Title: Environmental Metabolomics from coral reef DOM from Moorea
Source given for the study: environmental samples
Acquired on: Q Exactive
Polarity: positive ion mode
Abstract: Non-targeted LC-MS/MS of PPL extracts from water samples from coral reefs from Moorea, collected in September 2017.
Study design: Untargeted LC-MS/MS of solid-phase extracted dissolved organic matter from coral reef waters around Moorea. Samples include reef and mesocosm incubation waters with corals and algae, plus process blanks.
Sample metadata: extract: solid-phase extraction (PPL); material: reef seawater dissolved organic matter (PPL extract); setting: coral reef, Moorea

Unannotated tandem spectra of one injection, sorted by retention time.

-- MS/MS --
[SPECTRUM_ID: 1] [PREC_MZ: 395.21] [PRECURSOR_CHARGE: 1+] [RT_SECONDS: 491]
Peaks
395.2057 [90]
377.2026 [100]
299.1639 [58]
285.1489 [51]
271.1704 [51]
145.1012 [58]
135.0810 [54]
133.1010 [60]
123.0806 [65]
121.1013 [52]
119.0854 [51]
109.1013 [51]
109.0649 [62]
107.0859 [57]
95.0857 [60]
95.0492 [54]
93.0701 [57]
85.0649 [60]

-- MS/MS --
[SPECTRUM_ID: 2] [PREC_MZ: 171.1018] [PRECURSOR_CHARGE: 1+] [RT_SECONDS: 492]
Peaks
157.0863 [3]
139.0756 [4]
121.0650 [4]
111.0806 [24]
97.0650 [4]
95.0857 [4]
93.0701 [11]
89.0711 [6]
83.0858 [100]
79.0545 [3]

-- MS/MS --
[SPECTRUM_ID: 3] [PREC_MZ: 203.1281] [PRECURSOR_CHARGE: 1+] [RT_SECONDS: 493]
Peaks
189.1124 [66]
171.1017 [4]
161.0814 [5]
157.0862 [38]
143.1069 [16]
143.0704 [5]
139.0755 [39]
129.0911 [5]
129.0548 [4]
125.0963 [5]
121.0650 [5]
115.0755 [6]
111.0806 [76]
111.0443 [9]
97.0650 [4]
95.0857 [4]
93.0700 [6]
83.0858 [100]

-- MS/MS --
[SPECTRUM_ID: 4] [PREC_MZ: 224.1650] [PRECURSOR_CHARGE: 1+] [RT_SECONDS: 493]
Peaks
224.1650 [100]
206.1544 [76]
180.1391 [2]
178.1588 [2]
178.1228 [5]
164.1070 [22]
163.0997 [3]
152.1070 [4]
150.0911 [3]
148.0753 [2]
138.0916 [4]
136.0757 [2]
124.0762 [2]
110.0605 [2]

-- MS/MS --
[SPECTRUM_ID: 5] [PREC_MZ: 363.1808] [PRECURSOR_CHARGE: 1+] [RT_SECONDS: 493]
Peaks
363.1789 [100]
345.1696 [34]
331.1550 [28]
317.1753 [32]
313.1151 [28]
299.1641 [32]
285.1490 [33]
271.1696 [27]
225.1286 [21]
159.1170 [23]
157.1010 [24]
145.1018 [27]
133.1014 [28]
107.0858 [30]
105.0700 [27]
95.0855 [22]
93.0699 [26]
81.0701 [27]

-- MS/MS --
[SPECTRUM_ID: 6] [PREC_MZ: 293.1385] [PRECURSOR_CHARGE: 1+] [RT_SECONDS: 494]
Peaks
293.1380 [84]
275.2008 [72]
159.1171 [93]
149.0964 [63]
145.1014 [57]
137.0963 [56]
135.0806 [64]
133.1014 [56]
121.1014 [94]
119.0857 [79]
109.1013 [71]
107.0857 [97]
105.0701 [58]
99.0806 [78]
95.0857 [100]
93.0700 [66]
85.0650 [80]
81.0702 [59]

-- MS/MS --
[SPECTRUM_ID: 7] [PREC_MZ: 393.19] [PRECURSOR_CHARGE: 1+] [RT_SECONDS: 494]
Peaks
393.1896 [100]
375.2194 [28]
375.1790 [28]
361.1653 [29]
315.1593 [31]
145.1016 [35]
133.1015 [34]
123.0805 [27]
121.1015 [31]
119.0856 [35]
109.0651 [31]
107.0856 [35]
105.0700 [29]
101.0598 [27]
95.0856 [28]
93.0702 [28]
83.0494 [27]
81.0702 [41]

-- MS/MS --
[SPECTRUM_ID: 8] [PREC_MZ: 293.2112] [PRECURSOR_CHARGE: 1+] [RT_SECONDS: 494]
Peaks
293.2109 [100]
275.2011 [48]
219.1383 [38]
161.0964 [30]
159.1171 [36]
149.0965 [25]
145.1014 [29]
135.0807 [32]
121.1014 [41]
119.0857 [30]
113.0963 [27]
109.1014 [29]
107.0858 [43]
99.0807 [30]
95.0857 [42]
93.0700 [29]
85.0651 [33]
81.0702 [29]

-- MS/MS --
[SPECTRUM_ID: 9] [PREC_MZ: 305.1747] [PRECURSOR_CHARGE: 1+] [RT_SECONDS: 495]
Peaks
305.1741 [100]
287.1646 [84]
259.1697 [27]
245.1156 [25]
185.1328 [26]
171.1171 [27]
159.1172 [33]
157.1017 [26]
149.0967 [32]
145.1013 [27]
143.0859 [25]
133.1015 [25]
131.0860 [26]
121.1013 [37]
119.0857 [37]
107.0857 [26]
95.0856 [27]
81.0703 [25]

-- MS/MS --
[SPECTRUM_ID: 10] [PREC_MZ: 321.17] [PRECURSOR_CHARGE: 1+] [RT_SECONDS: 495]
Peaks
321.1692 [88]
303.1953 [31]
303.1591 [41]
289.1439 [30]
243.1747 [28]
243.1388 [35]
201.1279 [30]
187.1119 [31]
159.1172 [36]
145.1014 [32]
133.1015 [31]
121.1014 [34]
119.0858 [36]
107.0857 [37]
105.0701 [33]
99.0807 [100]
95.0857 [34]
85.0650 [32]

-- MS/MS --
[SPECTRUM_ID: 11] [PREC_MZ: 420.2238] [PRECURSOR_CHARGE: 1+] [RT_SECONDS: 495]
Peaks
403.1974 [100]
345.1537 [3]
275.1491 [3]
231.1223 [4]
217.1075 [36]
213.1121 [5]
199.0967 [4]
187.0968 [3]
173.0813 [48]
169.0864 [17]
155.0706 [37]
129.0549 [11]
123.0808 [3]
111.0443 [40]
107.0857 [3]
101.0600 [7]
95.0855 [3]
83.0494 [8]

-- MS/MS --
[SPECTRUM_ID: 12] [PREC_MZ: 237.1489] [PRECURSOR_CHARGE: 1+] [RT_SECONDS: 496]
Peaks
237.1490 [100]
219.1385 [22]
195.1383 [63]
179.1070 [62]
177.1277 [42]
161.0964 [23]
159.1172 [35]
149.1329 [32]
137.0964 [18]
133.1014 [22]
121.1014 [22]
111.0443 [26]
109.1014 [25]
107.0857 [33]
95.0857 [19]
93.0701 [17]
83.0858 [24]
83.0494 [22]

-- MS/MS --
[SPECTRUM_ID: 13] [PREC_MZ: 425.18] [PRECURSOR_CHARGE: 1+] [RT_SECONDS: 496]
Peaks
425.1756 [100]
297.1470 [9]
159.1168 [11]
157.1009 [10]
149.0958 [8]
133.1006 [8]
125.0956 [8]
123.0808 [12]
121.1005 [10]
121.0644 [9]
119.0857 [16]
109.0642 [9]
107.0861 [12]
105.0696 [10]
95.0857 [12]
95.0495 [11]
93.0702 [14]
81.0702 [11]

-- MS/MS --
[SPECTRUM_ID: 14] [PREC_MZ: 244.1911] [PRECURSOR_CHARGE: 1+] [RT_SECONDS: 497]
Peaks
212.1648 [100]
194.1542 [5]
184.1699 [5]
177.1276 [4]
167.1433 [14]
166.1593 [21]
159.1171 [6]
149.1328 [27]
135.1170 [2]
121.1014 [4]
111.0806 [3]
109.1013 [2]
107.0857 [6]
97.0649 [4]
95.0857 [3]
93.0700 [7]
83.0858 [7]
81.0701 [6]

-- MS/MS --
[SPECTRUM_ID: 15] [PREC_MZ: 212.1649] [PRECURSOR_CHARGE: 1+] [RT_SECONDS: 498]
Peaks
212.1648 [100]
180.1108 [20]
167.1434 [16]
166.1594 [72]
153.1279 [29]
149.1329 [56]
135.1172 [35]
121.1016 [13]
111.0806 [15]
109.1015 [13]
107.0857 [27]
97.0650 [24]
95.0858 [21]
93.0700 [28]
88.9529 [15]
83.0858 [35]
81.0702 [29]
79.0544 [10]

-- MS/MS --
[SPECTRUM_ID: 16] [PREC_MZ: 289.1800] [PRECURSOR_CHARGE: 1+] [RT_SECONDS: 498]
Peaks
289.1795 [100]
271.1694 [98]
229.1584 [21]
229.1225 [22]
187.1118 [18]
185.1328 [17]
171.1174 [18]
157.1013 [18]
151.0756 [52]
145.1013 [25]
135.0806 [19]
133.1015 [22]
119.0857 [21]
107.0857 [20]
105.0702 [17]
95.0857 [20]
85.0287 [28]
81.0702 [18]

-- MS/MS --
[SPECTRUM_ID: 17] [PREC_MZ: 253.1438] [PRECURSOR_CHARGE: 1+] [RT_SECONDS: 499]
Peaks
253.1435 [38]
235.1693 [24]
235.1331 [34]
221.1177 [29]
203.1069 [30]
193.1228 [30]
175.1121 [42]
161.0963 [31]
153.1277 [28]
151.0757 [29]
147.1170 [26]
133.1014 [39]
119.0858 [30]
109.1015 [40]
107.0857 [35]
95.0856 [29]
85.0651 [28]
83.0494 [100]

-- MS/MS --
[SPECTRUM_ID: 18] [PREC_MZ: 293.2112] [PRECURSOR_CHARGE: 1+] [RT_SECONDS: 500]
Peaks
293.2099 [100]
275.2006 [23]
261.1488 [26]
173.1327 [23]
173.0964 [28]
159.1171 [29]
145.1015 [32]
135.0806 [22]
125.0963 [30]
121.1014 [29]
119.0857 [27]
109.1013 [25]
107.0857 [33]
105.0701 [24]
99.0806 [30]
95.0857 [34]
93.0701 [23]
85.0651 [36]

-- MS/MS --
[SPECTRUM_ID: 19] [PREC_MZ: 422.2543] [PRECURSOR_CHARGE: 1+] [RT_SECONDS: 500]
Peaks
422.2555 [25]
404.2442 [37]
386.2336 [4]
360.2543 [4]
280.1546 [30]
263.1279 [24]
262.1441 [100]
254.2115 [12]
245.1175 [12]
230.1178 [13]
169.0498 [15]
164.1073 [5]
140.1072 [6]
125.0235 [53]
113.0962 [13]
112.1123 [25]
100.0758 [48]
99.0442 [6]

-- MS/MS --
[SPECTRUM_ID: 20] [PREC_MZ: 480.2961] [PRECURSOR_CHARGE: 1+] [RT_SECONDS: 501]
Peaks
480.2977 [100]
462.2854 [75]
447.3483 [21]
445.2221 [16]
155.0708 [16]
149.0968 [14]
145.1012 [16]
137.0601 [13]
135.0810 [15]
133.1014 [15]
119.0856 [21]
116.0708 [25]
109.1014 [16]
107.0856 [24]
101.0599 [59]
95.0856 [20]
93.0702 [16]
91.0543 [17]

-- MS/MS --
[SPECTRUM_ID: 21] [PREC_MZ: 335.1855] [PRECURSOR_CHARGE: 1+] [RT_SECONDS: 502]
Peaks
335.1851 [100]
317.1753 [39]
303.1596 [71]
271.1697 [25]
257.1544 [34]
173.0959 [24]
159.1169 [29]
157.1015 [25]
145.1017 [26]
135.0805 [27]
133.1015 [25]
121.1013 [24]
119.0858 [29]
107.0857 [31]
105.0700 [27]
95.0857 [25]
85.0650 [24]
81.0702 [24]

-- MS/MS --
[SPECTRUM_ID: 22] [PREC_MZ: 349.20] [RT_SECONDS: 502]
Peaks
349.2012 [100]
331.1905 [74]
313.1790 [64]
271.1682 [40]
262.1885 [77]
229.1231 [39]
187.1119 [33]
175.0759 [43]
157.1013 [37]
149.0601 [40]
135.0809 [36]
133.1013 [34]
119.0855 [47]
109.0650 [34]
107.0858 [46]
95.0857 [36]
93.0700 [36]
81.0701 [44]

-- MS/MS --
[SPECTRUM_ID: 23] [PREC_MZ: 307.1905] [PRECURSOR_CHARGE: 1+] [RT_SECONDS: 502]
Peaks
307.1898 [100]
289.1799 [73]
247.1328 [49]
229.1230 [50]
215.1077 [44]
201.1278 [38]
187.1118 [52]
161.0964 [38]
159.1173 [56]
145.1012 [45]
121.1013 [40]
119.0857 [45]
107.0857 [47]
99.0806 [60]
95.0857 [37]
93.0699 [38]
85.0649 [43]
81.0702 [44]

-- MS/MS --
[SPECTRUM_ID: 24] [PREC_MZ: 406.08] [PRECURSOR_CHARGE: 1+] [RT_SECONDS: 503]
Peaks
406.0801 [73]
370.1034 [8]
278.1671 [15]
244.2063 [100]
243.1987 [2]
242.1907 [13]
228.1750 [3]
174.1280 [9]
161.1202 [14]

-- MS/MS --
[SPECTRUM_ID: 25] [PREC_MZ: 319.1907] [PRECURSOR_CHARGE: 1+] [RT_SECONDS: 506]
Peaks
319.1891 [100]
301.1800 [57]
259.1690 [22]
241.1598 [30]
199.1485 [26]
185.1327 [33]
183.1172 [36]
171.1172 [25]
163.1121 [27]
159.1173 [23]
157.1013 [36]
145.1015 [34]
143.0859 [23]
121.1013 [26]
119.0859 [30]
107.0857 [24]
95.0857 [30]
93.0701 [33]

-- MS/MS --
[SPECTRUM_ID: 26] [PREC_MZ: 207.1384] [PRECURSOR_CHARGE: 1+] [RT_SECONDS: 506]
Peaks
207.1384 [100]
189.1276 [21]
189.0914 [15]
165.1275 [13]
161.1329 [13]
161.0965 [15]
151.1121 [16]
149.0965 [14]
147.1171 [31]
147.0807 [26]
133.1013 [24]
133.0651 [11]
123.0807 [15]
119.0857 [26]
107.0858 [12]
105.0700 [19]
95.0855 [13]
93.0700 [14]

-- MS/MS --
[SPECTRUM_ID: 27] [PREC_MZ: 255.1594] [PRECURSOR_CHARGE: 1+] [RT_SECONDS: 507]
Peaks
255.1598 [10]
195.1383 [100]
193.1588 [3]
191.1428 [4]
191.1072 [4]
177.1278 [3]
167.1433 [8]
153.0912 [3]
151.1485 [10]
149.1328 [12]
139.0756 [12]
137.0963 [7]
135.1170 [3]
135.0806 [5]
125.0964 [5]
109.1014 [16]
107.0857 [4]
95.0857 [6]

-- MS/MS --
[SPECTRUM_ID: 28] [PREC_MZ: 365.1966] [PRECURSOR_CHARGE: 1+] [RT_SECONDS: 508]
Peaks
365.1952 [96]
347.2570 [96]
347.1876 [54]
315.1588 [64]
287.1642 [56]
185.0811 [100]
171.1168 [54]
157.1017 [53]
149.0962 [55]
145.1012 [61]
143.0706 [74]
123.0803 [61]
121.1015 [51]
119.0855 [61]
107.0857 [71]
105.0701 [52]
95.0858 [58]
93.0700 [53]

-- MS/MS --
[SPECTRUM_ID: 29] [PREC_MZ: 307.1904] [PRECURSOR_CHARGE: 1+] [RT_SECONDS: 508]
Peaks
307.1900 [57]
289.1798 [33]
243.1748 [23]
187.1120 [26]
169.1012 [17]
159.1171 [34]
149.0964 [23]
145.1014 [23]
133.1013 [20]
131.0857 [22]
119.0857 [25]
109.1015 [17]
107.0857 [24]
105.0701 [19]
99.0806 [100]
95.0857 [23]
85.0650 [32]
81.0701 [19]

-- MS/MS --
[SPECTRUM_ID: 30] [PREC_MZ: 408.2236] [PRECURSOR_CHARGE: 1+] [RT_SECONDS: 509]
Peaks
249.1334 [5]
217.1070 [4]
187.0967 [100]
161.0811 [11]
155.0705 [23]
143.0705 [13]
137.0598 [3]
129.0547 [6]
115.0755 [13]
111.0442 [22]
99.0805 [2]
97.0649 [2]
83.0494 [4]

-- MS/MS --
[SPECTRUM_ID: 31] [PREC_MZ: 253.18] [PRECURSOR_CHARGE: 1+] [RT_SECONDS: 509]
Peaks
253.1801 [22]
221.1537 [18]
221.1185 [9]
193.1225 [4]
189.1275 [4]
179.1432 [33]
179.1079 [4]
175.1120 [4]
165.1277 [4]
165.0913 [12]
161.1326 [8]
147.1171 [4]
133.1014 [4]
129.0911 [5]
119.0858 [4]
109.0649 [5]
97.0649 [4]
89.0599 [100]

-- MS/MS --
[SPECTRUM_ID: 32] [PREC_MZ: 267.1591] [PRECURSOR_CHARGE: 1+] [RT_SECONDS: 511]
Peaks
267.1595 [71]
249.1485 [66]
235.1330 [100]
217.1228 [21]
207.1381 [59]
193.0862 [30]
189.1276 [31]
175.1120 [22]
165.1277 [65]
151.0756 [82]
147.1169 [29]
133.1014 [27]
123.0806 [34]
121.1013 [23]
119.0856 [23]
109.1013 [20]
107.0857 [22]
95.0856 [24]

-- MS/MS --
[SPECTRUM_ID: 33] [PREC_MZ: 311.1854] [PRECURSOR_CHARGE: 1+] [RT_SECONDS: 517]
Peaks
311.1887 [6]
293.1743 [6]
279.1592 [35]
261.1488 [37]
251.1645 [21]
233.1541 [27]
219.1375 [7]
219.1021 [8]
205.0846 [9]
191.1070 [10]
177.0913 [9]
165.1277 [28]
147.1170 [8]
135.0807 [7]
129.0548 [100]
109.0651 [14]
107.0858 [9]
101.0599 [87]

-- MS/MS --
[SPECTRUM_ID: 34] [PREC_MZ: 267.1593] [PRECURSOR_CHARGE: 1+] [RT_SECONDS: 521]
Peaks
267.1585 [84]
253.1438 [100]
249.1481 [36]
235.1332 [88]
217.1228 [38]
207.1380 [45]
189.1277 [71]
175.1120 [35]
161.1327 [58]
147.1174 [30]
147.0807 [37]
133.1014 [37]
123.0442 [94]
119.0857 [37]
109.1013 [33]
107.0856 [34]
95.0856 [28]
81.0702 [29]

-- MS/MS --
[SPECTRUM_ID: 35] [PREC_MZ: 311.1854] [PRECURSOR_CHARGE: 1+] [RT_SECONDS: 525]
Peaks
311.1857 [21]
293.1750 [100]
279.1589 [23]
261.1487 [46]
223.0967 [41]
211.1329 [40]
205.0862 [47]
201.1276 [22]
193.0862 [23]
179.1070 [50]
177.0914 [20]
163.0755 [37]
161.0963 [18]
149.0966 [19]
135.0805 [31]
133.1015 [22]
107.0857 [21]
95.0858 [19]

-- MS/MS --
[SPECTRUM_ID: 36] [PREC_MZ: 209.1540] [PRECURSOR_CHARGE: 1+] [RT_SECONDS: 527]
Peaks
209.1538 [100]
191.1432 [10]
177.0911 [7]
173.1328 [9]
153.0912 [15]
149.1327 [15]
149.0965 [14]
135.1170 [8]
135.0805 [13]
133.1012 [7]
131.0856 [8]
125.0963 [7]
121.1013 [12]
109.1013 [6]
107.0857 [14]
95.0494 [6]
93.0700 [11]
84.9599 [13]

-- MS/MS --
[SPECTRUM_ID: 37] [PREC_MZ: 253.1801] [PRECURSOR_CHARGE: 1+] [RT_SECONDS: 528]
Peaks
235.1695 [62]
221.1534 [40]
217.1591 [83]
203.1435 [31]
177.1276 [33]
175.1484 [45]
159.1170 [44]
147.1171 [39]
133.1013 [60]
121.1014 [51]
119.0857 [55]
113.0598 [52]
107.0856 [56]
105.0700 [40]
95.0857 [48]
93.0700 [47]
85.0650 [100]
81.0701 [34]

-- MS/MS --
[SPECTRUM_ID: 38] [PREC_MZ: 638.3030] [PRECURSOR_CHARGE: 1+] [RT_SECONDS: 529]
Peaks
449.2020 [2]
431.1930 [3]
363.1666 [4]
345.1554 [13]
277.1278 [6]
259.1179 [20]
241.1072 [13]
191.0918 [6]
173.0811 [18]
155.0705 [100]
105.0548 [4]
87.0443 [20]

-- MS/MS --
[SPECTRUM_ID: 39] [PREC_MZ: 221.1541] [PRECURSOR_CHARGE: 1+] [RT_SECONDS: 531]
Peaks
221.1537 [36]
203.1433 [27]
185.1328 [21]
175.1484 [11]
161.1327 [16]
161.0964 [14]
159.1169 [11]
147.1169 [10]
147.0806 [10]
143.0859 [12]
133.1013 [12]
119.0857 [19]
107.0857 [14]
105.0701 [14]
95.0857 [14]
95.0493 [100]
93.0700 [37]
85.0650 [11]

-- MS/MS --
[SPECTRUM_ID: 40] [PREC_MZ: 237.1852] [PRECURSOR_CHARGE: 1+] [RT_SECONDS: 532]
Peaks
205.1227 [20]
177.1276 [57]
177.0737 [33]
163.1120 [30]
159.1171 [27]
155.1069 [27]
151.1120 [100]
145.1015 [35]
133.1013 [46]
127.1119 [68]
121.1013 [18]
109.1014 [22]
109.0650 [29]
107.0857 [32]
105.0701 [19]
93.0700 [21]
83.0494 [33]
81.0702 [28]

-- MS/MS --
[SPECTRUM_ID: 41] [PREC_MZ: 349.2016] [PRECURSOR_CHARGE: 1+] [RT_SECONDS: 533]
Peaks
349.2009 [100]
331.1901 [58]
317.1388 [35]
313.1797 [41]
285.1853 [42]
271.1700 [40]
257.1538 [61]
231.1388 [49]
229.1229 [49]
203.1068 [35]
159.1173 [39]
157.1013 [38]
135.0807 [35]
119.0857 [44]
107.0857 [40]
105.0701 [39]
95.0857 [40]
91.0542 [36]

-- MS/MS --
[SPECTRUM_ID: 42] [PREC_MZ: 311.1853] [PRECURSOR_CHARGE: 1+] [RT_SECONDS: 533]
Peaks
311.1873 [7]
279.1592 [46]
261.1488 [42]
251.1645 [22]
237.1114 [5]
233.1539 [37]
223.0966 [9]
219.1021 [5]
205.0863 [5]
191.1069 [10]
177.0913 [5]
165.1277 [22]
129.0548 [100]
119.0857 [5]
109.0649 [30]
107.0857 [5]
101.0599 [85]
95.0858 [5]

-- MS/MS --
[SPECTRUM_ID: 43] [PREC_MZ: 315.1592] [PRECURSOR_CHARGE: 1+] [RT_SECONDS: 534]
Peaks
315.1593 [80]
269.0332 [7]
251.0229 [6]
225.0437 [8]
217.0863 [21]
199.0758 [8]
189.0912 [11]
182.0940 [22]
173.0599 [4]
171.0809 [7]
161.0600 [9]
157.0650 [7]
145.0651 [5]
139.0391 [5]
133.0650 [100]
125.0599 [11]
107.0492 [5]
105.0701 [14]

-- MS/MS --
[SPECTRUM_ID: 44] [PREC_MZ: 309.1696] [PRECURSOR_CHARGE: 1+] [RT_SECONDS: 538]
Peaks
309.1679 [52]
277.1434 [32]
249.1486 [58]
245.1175 [16]
231.1388 [17]
217.1227 [21]
199.1122 [15]
191.1072 [28]
189.1276 [16]
171.1174 [14]
157.1015 [15]
157.0862 [15]
133.1012 [14]
129.0912 [100]
119.0856 [16]
107.0857 [15]
97.0650 [29]
81.0701 [14]

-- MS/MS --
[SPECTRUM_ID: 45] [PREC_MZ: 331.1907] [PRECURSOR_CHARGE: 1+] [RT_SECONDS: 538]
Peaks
331.1902 [100]
313.1797 [33]
285.1850 [17]
229.1220 [20]
197.1331 [17]
183.1171 [17]
171.1171 [15]
159.1170 [15]
159.0812 [17]
157.1019 [17]
151.0755 [24]
145.1013 [18]
133.1014 [19]
119.0858 [17]
109.1013 [18]
107.0858 [27]
105.0701 [17]
95.0858 [15]

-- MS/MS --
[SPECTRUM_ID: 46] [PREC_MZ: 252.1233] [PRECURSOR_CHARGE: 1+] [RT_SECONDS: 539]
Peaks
252.1235 [100]
224.0923 [88]
196.0608 [96]
178.0502 [4]
95.0855 [2]

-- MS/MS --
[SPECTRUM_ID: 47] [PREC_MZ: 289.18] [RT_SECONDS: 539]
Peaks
289.1794 [100]
271.1691 [52]
239.1645 [18]
229.1590 [10]
207.1383 [43]
191.1070 [23]
189.1276 [35]
171.1172 [17]
161.1327 [21]
151.0755 [10]
149.0963 [13]
149.0600 [62]
145.1014 [10]
121.1014 [15]
119.0857 [11]
109.0650 [14]
95.0857 [13]
93.0699 [10]

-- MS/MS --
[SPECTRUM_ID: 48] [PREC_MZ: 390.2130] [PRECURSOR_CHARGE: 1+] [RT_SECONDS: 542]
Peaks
373.1865 [100]
245.1382 [8]
227.1279 [11]
187.0967 [99]
169.0863 [16]
147.0652 [5]
141.0908 [3]
129.0547 [18]
123.0805 [3]
111.0442 [52]
101.0599 [16]
95.0856 [5]
93.0699 [2]
85.0287 [3]
83.0494 [10]
81.0700 [2]

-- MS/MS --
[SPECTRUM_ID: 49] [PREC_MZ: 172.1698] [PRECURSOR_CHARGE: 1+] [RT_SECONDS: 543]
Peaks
172.1699 [100]
155.1067 [1]
148.9771 [1]
130.1225 [1]
119.0856 [1]
116.1073 [3]
109.1014 [6]
102.0915 [11]
100.0759 [1]
95.0858 [1]
89.0714 [1]
88.0759 [20]
85.1012 [1]
83.0858 [1]
81.0700 [1]

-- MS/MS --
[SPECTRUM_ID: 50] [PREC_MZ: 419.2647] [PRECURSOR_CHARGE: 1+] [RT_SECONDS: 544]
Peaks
401.2541 [78]
259.1542 [43]
217.1433 [45]
203.1281 [50]
189.1122 [30]
173.1328 [23]
153.0913 [26]
135.0805 [33]
133.1012 [23]
125.0962 [100]
119.0857 [32]
107.0857 [53]
97.1013 [69]
95.0857 [25]
93.0700 [28]
83.0859 [27]
81.0701 [36]
79.0546 [26]

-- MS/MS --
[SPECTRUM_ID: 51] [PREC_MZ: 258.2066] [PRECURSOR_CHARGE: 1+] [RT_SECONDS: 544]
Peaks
226.1800 [100]
208.1694 [10]
198.1850 [5]
181.1585 [13]
180.1745 [31]
173.1324 [11]
163.1480 [28]
131.0854 [3]
121.1010 [9]
111.0803 [4]
109.1011 [3]
107.0854 [11]
97.1011 [8]
97.0647 [4]
95.0854 [12]
93.0698 [6]
83.0855 [10]
81.0699 [13]

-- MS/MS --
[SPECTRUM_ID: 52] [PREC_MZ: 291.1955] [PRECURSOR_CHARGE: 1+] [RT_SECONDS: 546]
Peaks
291.1947 [75]
273.1850 [100]
231.1745 [27]
229.1590 [36]
189.1276 [45]
173.0964 [49]
171.1170 [33]
157.1014 [26]
145.1014 [26]
121.1013 [26]
121.0649 [47]
119.0857 [39]
109.0650 [25]
107.0856 [36]
105.0700 [27]
95.0856 [33]
93.0700 [26]
85.0650 [26]

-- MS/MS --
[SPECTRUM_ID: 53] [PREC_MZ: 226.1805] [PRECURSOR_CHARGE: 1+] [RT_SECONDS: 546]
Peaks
226.1805 [100]
208.1699 [10]
198.1854 [9]
181.1589 [12]
180.1749 [72]
173.1328 [9]
163.1484 [33]
124.1123 [7]
121.1013 [17]
114.0914 [6]
111.0806 [6]
107.0857 [18]
100.0758 [6]
97.1013 [13]
95.0857 [21]
93.0700 [10]
83.0857 [22]
81.0701 [24]

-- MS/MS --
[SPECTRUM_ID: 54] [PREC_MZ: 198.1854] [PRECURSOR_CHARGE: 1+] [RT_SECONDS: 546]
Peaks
198.1849 [100]
181.1593 [38]
180.1095 [23]
166.0504 [11]
163.1485 [76]
138.1278 [21]
138.0550 [17]
125.0965 [10]
121.1012 [31]
114.0911 [12]
111.0807 [21]
107.0858 [33]
97.1015 [37]
97.0650 [20]
95.0858 [30]
93.0702 [22]
83.0857 [60]
81.0704 [41]

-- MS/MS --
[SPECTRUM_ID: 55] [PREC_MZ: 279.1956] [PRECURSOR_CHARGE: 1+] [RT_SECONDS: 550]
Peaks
279.1950 [14]
247.1695 [100]
219.1744 [7]
205.1589 [17]
205.1227 [9]
201.1640 [25]
191.1068 [16]
173.1326 [4]
163.1118 [4]
159.1170 [22]
145.1013 [24]
133.1012 [3]
131.0857 [5]
121.1012 [3]
119.0856 [4]
107.0856 [4]
95.0856 [3]
93.0699 [3]

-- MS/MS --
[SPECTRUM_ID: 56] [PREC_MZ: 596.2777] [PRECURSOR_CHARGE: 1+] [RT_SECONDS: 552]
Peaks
321.1733 [22]
299.0617 [76]
295.0848 [13]
251.0589 [24]
249.0794 [10]
233.1207 [17]
227.0227 [10]
225.0433 [69]
214.2532 [10]
195.0506 [23]
193.0714 [9]
191.0735 [9]
189.0943 [30]
169.0349 [9]
147.0474 [48]
145.0681 [100]
95.0160 [61]
77.0056 [25]

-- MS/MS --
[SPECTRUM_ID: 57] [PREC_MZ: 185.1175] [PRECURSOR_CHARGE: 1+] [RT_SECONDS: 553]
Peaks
135.0806 [9]
125.0963 [52]
117.0701 [2]
111.0806 [4]
107.0857 [37]
97.1014 [100]
93.0701 [11]
91.0544 [3]
83.0858 [39]
83.0494 [4]
81.0702 [15]
79.0545 [23]

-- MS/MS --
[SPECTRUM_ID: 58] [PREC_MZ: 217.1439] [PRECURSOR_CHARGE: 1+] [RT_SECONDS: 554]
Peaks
203.1280 [50]
185.1173 [3]
171.1018 [4]
157.1225 [9]
153.0912 [19]
135.0805 [24]
125.0962 [100]
111.0806 [3]
107.0857 [30]
97.1013 [69]
93.0700 [7]
83.0858 [17]
81.0701 [5]
79.0545 [7]

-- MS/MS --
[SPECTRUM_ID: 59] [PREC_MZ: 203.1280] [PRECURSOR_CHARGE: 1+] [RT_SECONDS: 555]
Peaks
203.1277 [27]
189.1122 [3]
171.1017 [4]
157.1225 [6]
153.0912 [14]
135.0805 [21]
125.0962 [100]
117.0699 [2]
111.0805 [3]
107.0856 [31]
97.1013 [80]
93.0700 [7]
83.0857 [21]
81.0701 [6]
79.0545 [8]

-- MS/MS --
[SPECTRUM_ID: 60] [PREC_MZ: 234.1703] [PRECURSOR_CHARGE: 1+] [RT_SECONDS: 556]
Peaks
217.1438 [6]
203.1281 [100]
185.1174 [6]
171.1019 [3]
157.1226 [7]
153.0913 [15]
135.0806 [14]
125.0963 [49]
107.0857 [12]
97.1013 [25]
93.0700 [3]
83.0857 [5]
